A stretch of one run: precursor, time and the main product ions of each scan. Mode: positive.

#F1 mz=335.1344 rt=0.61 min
335.1334,1000
202.0351,83
136.0881,74
193.0024,74
208.1388,74
140.0651,71
233.1001,71
81.0354,64
274.1948,64
190.8696,59
188.0841,56
155.0883,51
333.1714,51
257.1311,49
315.0673,49
211.0102,47
109.0964,42
279.1541,42

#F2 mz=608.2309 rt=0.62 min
138.0542,1000
403.1305,742
168.0631,282
206.0980,200
182.0457,158
174.0409,133
385.1219,118
528.4898,112
432.0582,109
188.0908,106
492.2170,103
492.2619,103
568.1180,103
113.9834,97
137.0456,94
172.9912,91
200.0568,88
96.0425,85

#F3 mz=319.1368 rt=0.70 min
319.1383,1000
285.8906,120
235.1517,95
171.0445,92
299.0446,90
97.0993,84
212.1082,81
185.0570,78
292.9083,78
299.1709,76
189.1112,73
295.8730,73
182.0838,67
228.9038,67
223.9111,62
317.1120,56
234.9904,50
289.1756,48

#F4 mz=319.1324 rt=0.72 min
319.1354,1000
317.1456,160
166.0879,99
296.0582,89
186.1487,75
215.0485,57
220.1084,57
192.9055,51
206.8761,49
317.1159,49
201.0711,45
278.0443,45
214.9005,36
254.0956,36

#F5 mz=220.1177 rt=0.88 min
220.1197,1000
90.0533,329
202.1055,175
124.0740,85
99.0824,64
84.9607,58
86.0949,54
149.1351,53
121.0668,50
90.0702,46
133.0248,46
91.0484,43
173.1389,42
177.9898,40
161.1215,38
132.1051,35
163.0388,35
174.0558,34

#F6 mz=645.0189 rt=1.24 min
520.9665,1000
380.7965,725
207.0534,700
352.9688,700
363.9490,650
514.0203,650
534.0996,600
301.1347,575
312.9951,575
438.9738,550
429.9278,475
518.8683,475
113.0588,450
233.0027,450
300.8427,450
456.6604,450
511.0106,425

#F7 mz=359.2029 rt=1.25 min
359.1983,1000
263.1186,110
172.0742,107
313.2091,94
269.1391,91
194.0809,86
327.9408,84
193.0847,78
206.9645,78
86.0955,73
146.1289,68
227.1904,68
315.1245,68
205.0461,65
109.0994,60
159.9459,60
251.1167,57
239.0711,52

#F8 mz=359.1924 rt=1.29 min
324.2225,1000
184.0715,696
298.0681,580
195.0630,551
114.1012,507
160.0725,507
330.1688,493
229.8960,478
292.9373,478
186.0918,464
244.0743,464
278.8123,420
305.1718,406
140.0633,391
209.1673,391
249.1137,391
268.0967,377
219.0634,362

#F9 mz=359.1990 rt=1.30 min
359.1972,1000
313.1613,109
251.1196,73
253.1296,69
229.0918,67
270.0491,66
211.0945,59
341.1955,59
269.0685,57
158.1172,54
337.1966,54
160.9511,52
329.0573,52
161.1269,50
291.9555,50
315.0409,48
316.0576,48
330.7926,47

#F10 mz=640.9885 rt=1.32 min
550.7583,1000
349.9646,867
639.0981,833
350.9302,800
397.1638,767
561.3047,767
381.9360,700
583.0172,700
373.9639,667
378.9483,633
596.7894,600
639.3485,533

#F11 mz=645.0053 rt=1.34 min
436.3889,1000
541.4727,973
609.1043,806
316.9486,750
519.0834,750
568.0726,750
394.9651,722
527.1573,722
527.0305,695
218.9636,667
621.4397,667
584.9640,611
596.7950,611
254.8799,584
602.5052,584
623.4252,584
620.7128,556
534.7568,528

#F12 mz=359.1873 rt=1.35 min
172.1314,1000
325.1630,977
295.1682,833
283.1296,786
295.0822,786
167.0740,738
253.1336,691
180.8725,667
160.0806,643
357.1646,643
198.0975,619
332.3849,595
198.9639,572
277.1366,572
323.1726,524
139.0866,500
206.0535,500
213.1278,500

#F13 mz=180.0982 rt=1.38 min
180.1018,1000
135.0671,115
171.0924,108
175.0624,94
121.0506,91
158.0570,91
82.0677,84
174.0564,77
173.0720,74
105.0688,67
162.1182,67
177.0034,64
162.0887,54

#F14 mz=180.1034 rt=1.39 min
180.1018,1000
135.0660,239
124.0789,104
171.0975,99
155.9725,73
116.0665,68
82.0647,51
120.0524,51
173.0680,49
129.9759,43
176.0726,43
152.1044,34
155.0671,31

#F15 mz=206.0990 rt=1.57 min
188.0706,1000
146.0582,422
159.0963,158
144.0795,150
189.0715,100
140.0425,77
118.0607,69
155.0642,62
150.0136,58
189.9518,52
104.0117,50
115.0517,46
132.0787,46
144.0401,46
165.0708,44
183.9801,44
119.0672,39
172.1234,39

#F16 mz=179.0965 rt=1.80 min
179.0944,1000
91.0530,479
119.0533,353
110.9646,269
122.0959,260
162.0897,252
92.0541,235
143.9683,218
159.0661,218
160.9625,218
175.0542,143

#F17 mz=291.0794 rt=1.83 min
289.0894,1000
291.0810,165
183.0119,80
231.0926,69
248.7773,57
113.0563,47
160.0986,47
266.9203,47
289.1601,47
253.8749,44
95.0854,43
245.9816,43
273.1000,43
117.9972,38
213.1176,37
123.0780,35
206.9639,31
289.0543,31

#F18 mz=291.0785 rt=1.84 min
289.0894,1000
231.0798,56
232.0875,43
177.0373,33
195.0569,31
221.0708,30
289.1480,30
160.9555,28
273.1292,25
141.0647,24
205.0984,22
227.1956,22

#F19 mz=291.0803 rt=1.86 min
289.0883,1000
231.0819,85
189.0475,24
232.9843,24
177.0322,22
177.0878,20
247.0875,20

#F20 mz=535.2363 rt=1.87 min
297.0934,1000
298.0948,373
261.1321,336
302.1152,116
116.9703,102
245.9949,96
149.0799,90
314.0640,90
222.0793,85
339.0540,85
478.9396,82
435.8228,79
518.1610,73
120.0872,71
396.0822,71
232.0285,68
279.1462,65
340.0076,65

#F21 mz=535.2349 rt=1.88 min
297.0907,1000
298.0925,107
261.1206,103
299.1024,56
166.0641,53
283.1396,43
327.0339,43
255.1066,40
357.2357,37
155.1058,35
198.0803,35
350.8737,35
535.2381,35
210.0422,33
369.9323,33
459.4534,33
459.9831,33
494.1987,33

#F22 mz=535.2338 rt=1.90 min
297.0908,1000
261.1319,220
298.0999,162
297.0102,52
394.9157,46
281.0831,38
371.0999,38
209.0686,36
416.0977,36
485.0208,36
116.8349,34
533.0276,34
485.1583,33
200.9401,32
292.1107,32
248.0895,31
351.1090,31
271.0865,29

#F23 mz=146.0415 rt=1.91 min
146.0402,1000
126.0443,564
114.9701,250
113.0349,197
142.0411,176
81.0690,165
100.9888,133

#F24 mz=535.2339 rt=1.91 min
297.0933,1000
298.0903,163
261.1310,135
131.0129,43
508.8966,36
299.0965,35
312.0314,34
401.0298,33
185.0801,29
521.1904,29
177.0532,28
413.8213,28
435.9776,28
143.0694,26
479.0683,26
196.0059,25
279.1325,25
280.1432,25

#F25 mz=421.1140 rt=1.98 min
421.1146,1000
158.0624,114
208.0111,111
205.0232,108
97.0288,105
234.1537,99
273.0257,80
323.1701,80
360.1060,74
397.1092,74
130.0672,71
85.0988,65
347.1363,65
357.2160,62
205.0466,59
239.2560,56
265.0986,56
373.1842,56

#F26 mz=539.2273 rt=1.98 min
539.2324,1000
141.0723,87
219.1078,76
421.1689,74
301.1332,72
536.1973,70
422.1749,64
186.9217,62
288.0333,62
310.9901,62
352.0251,59
400.9587,59
491.5506,55
503.1740,55
275.0966,53
276.9441,51
319.1364,47
356.1916,47

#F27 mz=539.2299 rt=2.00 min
539.2274,1000
421.1692,115
237.1201,83
471.0453,83
472.3070,81
379.1601,70
379.0346,64
246.0534,62
273.1526,62
140.0649,56
319.1381,52
194.0862,50
211.0161,50
221.0227,48
441.0409,48
495.7505,42
269.0521,40
341.1038,40

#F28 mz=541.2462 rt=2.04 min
539.2326,1000
541.2464,482
311.0642,144
194.0492,111
500.0628,93
302.1870,88
408.9798,88
422.1823,80
539.7328,80
319.1322,77
207.1055,70
301.1205,70
237.1341,67
285.8138,67
310.8946,67
351.9367,67
532.9553,67
421.0718,62

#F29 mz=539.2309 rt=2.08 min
539.2307,1000
306.2629,62
377.8973,46
530.9244,44
339.0985,42
269.0673,41
387.1306,41
109.0263,40
302.9179,40
180.9853,34
369.1012,34
415.9092,34
519.2582,34
527.5513,34
421.1704,33
492.1836,33
232.1190,31
357.1876,30

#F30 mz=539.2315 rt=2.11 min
539.2288,1000
187.1194,69
321.1088,61
266.1538,46
421.1679,46
495.0878,45
229.0852,42
143.0764,40
361.1421,40
300.1162,39
120.0929,37
205.0967,37
301.1212,37
469.9873,37
480.7854,37
536.2408,37
369.1344,36
238.0700,35

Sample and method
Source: Homo sapiens
Instrument: maXis impact HD
Preparation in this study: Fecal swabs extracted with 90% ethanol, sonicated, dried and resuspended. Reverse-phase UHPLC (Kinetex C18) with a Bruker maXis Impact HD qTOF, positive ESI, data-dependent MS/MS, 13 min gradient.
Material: stool (fecal swab)
Method: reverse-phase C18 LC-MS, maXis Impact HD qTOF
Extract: 90% ethanol-water
Title: American Gut Phase 1 - Metabolomics
Keywords: human, stool, fecal, metabolome
Accession: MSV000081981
